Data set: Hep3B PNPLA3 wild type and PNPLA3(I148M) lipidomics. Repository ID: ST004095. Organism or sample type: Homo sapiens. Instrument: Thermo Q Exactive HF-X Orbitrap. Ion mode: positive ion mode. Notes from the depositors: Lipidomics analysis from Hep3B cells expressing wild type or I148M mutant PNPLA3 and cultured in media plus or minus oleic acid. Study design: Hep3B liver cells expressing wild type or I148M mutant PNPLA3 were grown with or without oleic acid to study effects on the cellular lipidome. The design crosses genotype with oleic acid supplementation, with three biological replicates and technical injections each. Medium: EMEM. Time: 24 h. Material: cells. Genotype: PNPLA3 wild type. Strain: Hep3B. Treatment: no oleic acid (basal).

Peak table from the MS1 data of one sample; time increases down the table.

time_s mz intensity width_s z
676 842.568 4.4e6 8 1
676 1605.084 1.2e6 6 -
677 1475.081 4.1e6 11 -
677 821.588 2.9e6 12 -
677 506.493 2.6e6 7 -
677 734.665 1.9e6 4 -
678 1431.022 2.0e6 8 -
678 524.503 1.9e6 8 -
679 1574.114 3.1e6 8 1
679 1602.073 2.6e6 11 1
679 788.517 2.3e6 8 -
680 1529.059 1.8e6 11 1
680 770.548 1.6e6 7 -
681 551.503 6.0e6 5 1
681 1627.079 5.1e6 5 1
681 570.457 1.1e6 5 -
682 778.537 4.4e6 15 -
682 1527.113 3.4e6 24 -
682 1648.135 2.1e6 10 -
683 766.455 3.0e6 4 -
683 341.305 1.9e6 7 -
683 758.946 1.8e6 16 -
683 361.273 1.2e6 7 -
684 1791.146 6.7e6 5 1
684 909.545 4.2e6 8 1
684 1620.114 2.1e6 10 1
685 1671.140 2.8e6 11 1
685 760.371 1.9e6 7 -
685 758.632 5.8e6 20 -
685 758.465 3.3e6 18 -
685 1528.050 1.6e6 14 -
685 802.606 1.3e6 23 -
686 762.580 4.7e6 17 -
686 779.541 2.6e6 11 -
686 758.696 2.3e6 9 -
686 772.778 1.7e6 7 -
686 1515.060 1.5e6 7 -
687 1550.115 7.3e6 9 1
687 1519.139 3.0e6 13 -
687 1508.088 1.9e6 6 -
687 1679.110 1.8e6 6 1
688 653.549 7.4e6 6 1
688 850.559 5.0e6 17 -
688 913.580 3.8e6 5 1
688 1482.054 2.5e6 9 -
688 1558.084 2.3e6 5 1
688 753.490 2.0e6 18 -
688 765.727 1.9e6 24 -
688 758.175 1.4e6 12 -
688 1673.144 1.2e6 4 -
689 1568.161 3.8e6 13 1
689 1576.126 1.7e6 7 1
689 852.566 1.2e6 5 -
690 764.710 4.3e6 18 -
690 752.500 3.9e6 22 -
690 758.720 1.0e6 6 -
691 1509.076 1.9e6 8 1
691 1449.068 1.8e6 8 -
691 702.535 9.4e5 16 -
692 1474.083 5.7e6 10 1
692 723.510 3.3e6 11 1
692 780.591 9.7e5 13 -
693 1502.105 3.3e6 12 -
693 797.527 1.4e6 8 -
693 672.523 6.8e5 13 -
693 738.505 2.8e6 7 -
693 1432.037 2.3e6 7 1
693 851.561 2.0e6 23 -
693 282.279 8.8e5 14 -
693 274.274 7.7e5 12 -
693 1421.014 7.3e5 5 -
693 678.507 6.1e5 5 -
694 791.043 3.1e6 15 -
694 790.575 2.5e6 15 -
694 910.631 1.2e6 11 -
694 754.479 9.5e5 5 -
694 1505.050 8.5e5 6 -
694 644.493 7.3e5 6 -
694 1593.168 7.0e5 8 -
695 1458.053 2.8e6 8 1
695 778.201 2.6e6 14 -
695 1529.057 1.8e6 4 -
695 796.523 1.6e6 19 -
695 779.192 1.3e6 14 -
695 667.613 1.2e6 30 -
695 792.061 1.1e6 38 -
695 828.622 1.1e6 11 -
695 702.651 8.7e5 12 -
695 665.597 8.7e5 19 -
695 882.598 7.0e5 5 -
696 1501.101 5.7e6 11 -
696 764.528 4.7e6 24 -
696 834.528 2.4e6 13 1
696 636.496 1.1e6 14 -
696 1465.100 1.1e6 8 -
696 1546.091 9.1e5 5 -
697 732.476 1.8e6 8 -
697 1578.070 1.3e6 6 -
697 1533.103 1.1e6 9 -
697 496.420 1.1e6 8 -
697 731.540 9.5e5 20 -
697 687.631 7.2e5 9 -
697 571.460 6.6e5 6 -
698 1554.068 4.1e6 7 1
698 1484.067 3.7e6 8 1
698 816.590 2.5e6 12 1
698 1528.126 1.6e6 30 -
698 1624.076 1.4e6 6 1
698 1570.099 1.2e6 10 1
698 1597.121 1.1e6 17 -
698 854.575 7.7e5 5 -
699 1580.083 1.5e6 7 -
699 1462.079 1.3e6 10 1
699 738.644 1.2e6 12 -
699 736.660 1.2e6 8 -
700 765.524 1.9e6 12 -
700 1522.081 1.1e6 10 -
700 584.472 8.8e5 22 -
700 728.522 3.2e6 9 1
700 683.609 9.6e5 12 -
700 762.487 8.4e5 11 -
701 860.540 1.7e6 6 -
701 1596.114 1.4e6 14 -
701 1582.092 8.3e5 5 -
702 653.549 3.4e6 8 1
702 1478.115 2.8e6 8 1
702 776.545 1.7e6 19 -
702 1452.101 1.5e6 6 -
702 799.594 1.0e6 10 -
702 1558.100 7.5e5 10 1
703 1511.176 3.9e6 10 -
703 1496.150 1.9e6 5 1
703 227.070 9.3e5 14 -
703 751.533 8.3e5 6 -
704 690.542 1.7e6 12 1
705 759.694 3.5e6 12 -
705 615.534 2.8e6 7 1
705 1504.131 2.7e6 19 1
705 1473.158 2.6e6 8 1
705 1485.159 2.1e6 12 1
705 605.541 9.8e5 7 -
705 1466.113 9.5e5 10 1
705 726.238 8.8e5 10 -
706 1512.180 2.9e6 11 1
706 760.709 1.6e6 10 -
706 791.570 1.6e6 9 -
706 482.405 1.3e6 14 -
706 753.989 1.2e6 9 -
707 892.589 2.2e6 7 1
707 751.599 1.6e6 12 -
707 910.630 1.3e6 7 -
707 313.273 9.9e5 18 -
707 556.441 9.4e5 15 -
707 1506.223 5.3e6 8 1
707 1561.189 3.0e6 5 -
707 753.232 9.8e5 10 -
708 860.616 5.9e6 18 1
708 826.558 3.2e6 17 1
708 1591.155 1.5e6 7 -
708 908.613 1.1e6 10 -
709 1537.191 7.4e6 10 1
709 1499.175 5.7e6 11 1
709 746.948 1.1e6 10 -
709 1506.131 1.1e6 9 -
709 784.987 9.6e5 10 -
710 1531.150 6.5e6 12 1
710 740.643 2.6e6 14 -
710 788.596 2.4e6 16 -
710 1562.194 1.5e6 10 1
710 886.630 1.2e6 15 -
710 678.508 9.5e5 9 -
710 849.618 8.3e5 5 -
710 746.198 8.3e5 10 -
711 1492.131 4.0e6 10 1
711 1568.162 3.9e6 12 1
711 1592.162 2.2e6 11 1
711 691.509 1.0e6 4 -
712 880.590 4.1e6 16 1
712 818.605 2.9e6 31 -
712 1052.707 2.9e6 7 1
712 644.494 1.0e6 16 -
713 1530.146 6.7e6 11 -
713 784.650 5.1e6 9 -
713 784.669 4.2e6 15 -
713 752.569 2.9e6 17 -
713 830.566 2.7e6 26 -
713 852.572 1.5e6 19 1
713 743.603 1.4e6 8 -
713 741.634 1.3e6 12 -
713 803.895 8.6e5 19 -
714 1556.162 3.6e6 13 1
714 1554.145 2.2e6 16 1
714 341.304 2.1e6 14 -
714 570.547 1.8e6 7 -
714 794.595 1.4e6 12 -
714 1521.156 1.3e6 15 -
714 1582.175 1.2e6 9 -
714 1525.194 1.1e6 10 -
714 1574.117 1.1e6 10 -
714 367.320 8.8e5 9 -
